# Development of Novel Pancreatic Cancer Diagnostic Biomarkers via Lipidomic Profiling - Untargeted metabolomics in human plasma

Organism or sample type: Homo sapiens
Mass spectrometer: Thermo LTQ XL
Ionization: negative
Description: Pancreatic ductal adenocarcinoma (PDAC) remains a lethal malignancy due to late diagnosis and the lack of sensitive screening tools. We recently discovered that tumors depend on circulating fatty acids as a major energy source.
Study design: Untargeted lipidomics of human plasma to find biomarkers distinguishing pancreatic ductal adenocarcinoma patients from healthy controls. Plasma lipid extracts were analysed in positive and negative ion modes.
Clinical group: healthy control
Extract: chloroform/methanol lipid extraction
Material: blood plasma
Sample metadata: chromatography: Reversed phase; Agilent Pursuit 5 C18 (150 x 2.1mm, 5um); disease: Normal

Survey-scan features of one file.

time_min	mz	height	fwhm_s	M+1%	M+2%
8.62	215.2	3.8e4	8	-	-
8.62	159.1	3.7e4	49	-	-
8.62	293.2	2.4e4	36	-	-
8.62	181.0	2.1e4	24	-	-
8.62	726.5	2.0e4	4	-	-
8.64	341.3	1.9e4	27	-	-
8.80	803.6	4.7e4	11	54	-
8.87	829.6	3.0e4	20	56	-
8.99	832.6	4.7e4	14	56	-
9.00	251.1	1.6e4	25	-	-
9.04	855.7	3.6e4	16	48	-
9.05	91.0	2.1e4	28	-	-
9.06	239.1	2.0e4	29	-	-
9.06	159.1	2.0e4	4	-	-
9.15	638.6	1.9e4	6	-	-
9.24	173.1	1.1e5	10	-	-
9.27	145.1	4.1e4	71	-	-
9.28	173.1	1.2e5	8	-	-
9.28	201.1	6.1e4	12	-	-
9.28	131.1	2.2e4	36	-	-
9.29	159.1	4.0e4	24	-	-
9.36	229.2	6.3e4	15	-	-
9.39	139.0	2.0e4	7	-	-
9.40	215.2	4.8e4	24	-	-
9.42	173.1	1.1e5	4	-	-
9.49	173.1	1.1e5	7	-	-
9.50	243.2	5.1e4	20	-	-
9.50	159.1	4.1e4	7	-	-
9.55	215.2	4.5e4	7	-	-
9.58	243.2	4.4e4	17	-	-
9.58	159.1	3.9e4	22	-	-
9.59	201.1	5.7e4	6	-	-
9.65	201.1	5.9e4	4	-	-
9.66	139.0	2.4e4	12	-	-
9.71	201.1	7.0e4	8	-	-
9.71	215.2	5.3e4	7	-	-
9.71	271.2	5.2e4	62	-	-
9.79	187.1	7.7e4	65	-	-
9.79	215.2	5.0e4	5	-	-
9.79	285.2	4.6e4	63	-	-
9.87	201.1	6.5e4	10	-	-
9.87	243.2	6.0e4	15	-	-
9.87	215.2	5.3e4	6	-	-
9.87	159.0	3.9e4	24	-	-
9.87	293.2	3.1e4	61	-	-
9.87	327.3	3.1e4	64	-	-
9.87	138.0	3.0e4	126	-	-
9.87	341.3	2.8e4	48	-	-
9.94	243.2	5.5e4	5	-	-
10.00	201.1	7.4e4	4	-	-
10.00	229.2	7.3e4	36	-	-
10.01	113.0	3.2e5	62	-	-
10.01	173.1	1.1e5	39	-	-
10.01	257.2	6.1e4	61	-	-
10.01	243.2	5.8e4	4	-	-
10.01	181.0	5.5e4	57	-	-
10.01	215.2	5.3e4	7	-	-
10.01	103.0	4.6e4	39	-	-
10.01	299.3	4.4e4	62	-	-
10.01	187.1	4.3e4	62	-	-
10.01	159.1	3.6e4	15	-	-
10.01	313.3	3.4e4	62	-	-
10.01	175.0	3.3e4	52	-	-
10.01	130.0	3.0e4	26	-	-
10.01	139.0	2.7e4	14	-	-
10.06	201.1	6.2e4	12	-	-
10.06	243.2	5.4e4	7	-	-
10.07	249.0	3.6e4	51	-	-
10.07	341.3	2.5e4	12	-	-
10.13	215.2	4.9e4	10	-	-
10.28	831.7	5.1e4	16	48	-
10.29	858.7	3.6e4	17	-	-
10.29	91.0	2.1e4	17	-	-
10.33	857.7	6.4e4	17	-	-
10.44	131.1	1.6e4	5	-	-
10.58	243.2	4.5e4	7	-	-
10.58	327.3	2.3e4	24	-	-
10.60	187.1	6.2e4	149	-	-
10.60	201.1	5.5e4	44	-	-
10.63	243.2	4.9e4	24	-	-
10.63	159.1	3.3e4	26	-	-
10.63	293.2	2.3e4	18	-	-
10.80	666.6	4.9e4	14	-	-
10.80	692.6	4.9e4	12	-	-
10.82	682.6	4.0e4	11	60	-
10.82	656.6	3.7e4	12	-	-
10.99	243.2	4.6e4	8	-	-
10.99	293.2	2.8e4	49	-	-
11.15	243.2	4.6e4	11	-	-
11.15	139.0	2.2e4	9	-	-
11.20	327.3	2.6e4	44	-	-
11.29	243.2	4.8e4	9	-	-
11.29	201.1	4.7e4	11	-	-
11.31	159.1	3.4e4	50	-	-
11.37	243.2	4.6e4	10	-	-
11.54	229.2	6.4e4	142	-	-
11.54	201.1	5.4e4	42	-	-
11.54	243.2	4.7e4	14	-	-
11.54	215.2	4.5e4	51	-	-
11.65	243.2	4.6e4	35	-	-
11.73	680.6	2.8e4	7	-	-
11.77	670.6	6.0e4	14	-	-
11.91	139.0	2.9e4	42	-	-
11.94	105.0	2.8e4	31	-	-
11.96	249.0	6.6e4	50	-	-
11.96	238.9	3.3e4	37	-	-
11.96	170.9	2.4e4	9	-	-
11.99	130.0	5.8e4	48	-	-
12.08	159.0	3.0e4	8	-	-
12.19	327.3	2.8e4	48	-	-
12.24	138.0	2.9e4	51	-	-
12.25	201.1	5.3e4	5	-	-
12.25	215.2	4.1e4	31	-	-
12.30	201.1	5.5e4	4	-	-
12.38	313.3	3.2e4	115	-	-
12.38	859.7	2.5e4	6	-	-
12.40	341.3	2.2e4	6	-	-
12.58	299.3	3.8e4	145	-	-
12.59	201.1	5.4e4	23	-	-
12.59	215.2	4.4e4	35	-	-
12.59	159.1	3.2e4	36	-	-
12.59	293.2	2.8e4	56	-	-
12.60	285.2	4.1e4	147	-	-
12.62	257.2	5.2e4	147	-	-
12.62	271.2	4.7e4	146	-	-
12.62	187.1	4.0e4	145	-	-
12.92	684.6	1.1e5	12	42	27
12.93	694.6	6.5e4	12	-	-
12.93	711.6	2.6e4	5	-	-
12.93	316.9	2.5e4	11	-	-
13.19	187.1	5.6e4	27	-	-
13.19	159.1	3.2e4	43	-	-
13.22	243.2	5.0e4	41	-	-
13.47	187.1	5.5e4	15	-	-
13.66	147.0	2.3e4	15	-	-
13.85	145.1	2.9e4	137	-	-
13.86	316.9	2.6e4	9	-	-
13.91	243.2	4.7e4	41	-	-
14.05	327.3	2.6e4	7	-	-
14.11	147.0	3.0e4	21	-	-
14.12	187.1	5.3e4	8	-	-
14.12	313.3	3.1e4	152	-	-
14.20	138.0	2.8e4	116	-	-
14.27	299.3	3.6e4	237	-	-
14.44	316.9	3.1e4	38	-	-
14.52	187.1	4.7e4	5	-	-
14.54	243.2	4.2e4	7	-	-
14.67	187.1	5.5e4	139	-	-
14.67	243.2	4.7e4	20	-	-
14.86	327.3	2.6e4	11	-	-
15.08	243.2	4.6e4	18	-	-
15.14	316.9	2.9e4	9	-	-
15.31	243.2	4.6e4	13	-	-
15.48	243.2	4.1e4	10	-	-
15.55	249.0	8.0e4	256	-	-
15.57	145.1	2.7e4	20	-	-
15.93	316.9	2.9e4	23	-	-
16.90	187.1	4.1e4	10	-	-
16.96	187.1	3.3e4	21	-	-
17.09	147.0	1.5e5	23	-	-
17.09	119.9	7.4e4	38	-	-
17.09	139.0	4.2e4	232	-	-
17.09	121.9	2.6e4	17	-	-
17.09	62.0	2.4e4	13	-	-
17.37	240.9	4.1e4	7	-	-
17.39	249.0	2.6e5	10	-	-
17.39	238.9	1.4e5	13	-	-
17.39	316.9	1.1e5	10	-	-
17.39	170.9	9.6e4	15	-	-
17.39	306.9	7.7e4	11	-	-
17.39	213.0	5.0e4	559	-	-
17.42	362.9	5.5e4	4	-	-
17.43	227.0	2.4e5	10	-	-
17.43	295.0	1.1e5	9	-	-
17.43	310.9	9.2e4	14	-	-
17.47	159.0	4.2e5	9	-	-
17.47	148.9	1.6e5	8	-	-
17.47	216.9	1.2e5	11	-	-
17.47	160.9	7.8e4	5	-	-
17.47	150.9	6.4e4	4	-	-
17.48	288.9	1.3e5	6	-	-
17.48	273.0	7.7e4	3	-	-
17.49	278.9	7.0e4	2	-	-
17.50	304.9	7.1e4	4	-	-
17.52	191.9	6.0e4	18	-	-
17.53	166.9	7.5e4	79	-	-
17.53	170.9	5.2e4	2	-	-
17.55	300.9	5.3e4	4	-	-
17.56	154.9	5.2e4	6	-	-
17.59	170.9	7.9e4	9	-	-
17.72	170.9	1.3e5	8	-	-
17.73	92.9	7.6e4	60	-	-
17.78	119.9	1.4e5	60	-	-
17.78	147.0	1.3e5	68	-	-
17.79	91.0	5.0e5	9	-	-
17.79	94.9	8.7e4	60	-	-
17.82	62.0	4.6e4	5	-	-
17.83	154.9	6.1e4	17	-	-
17.95	91.0	7.3e5	5	-	-
17.99	154.9	5.0e4	4	-	-
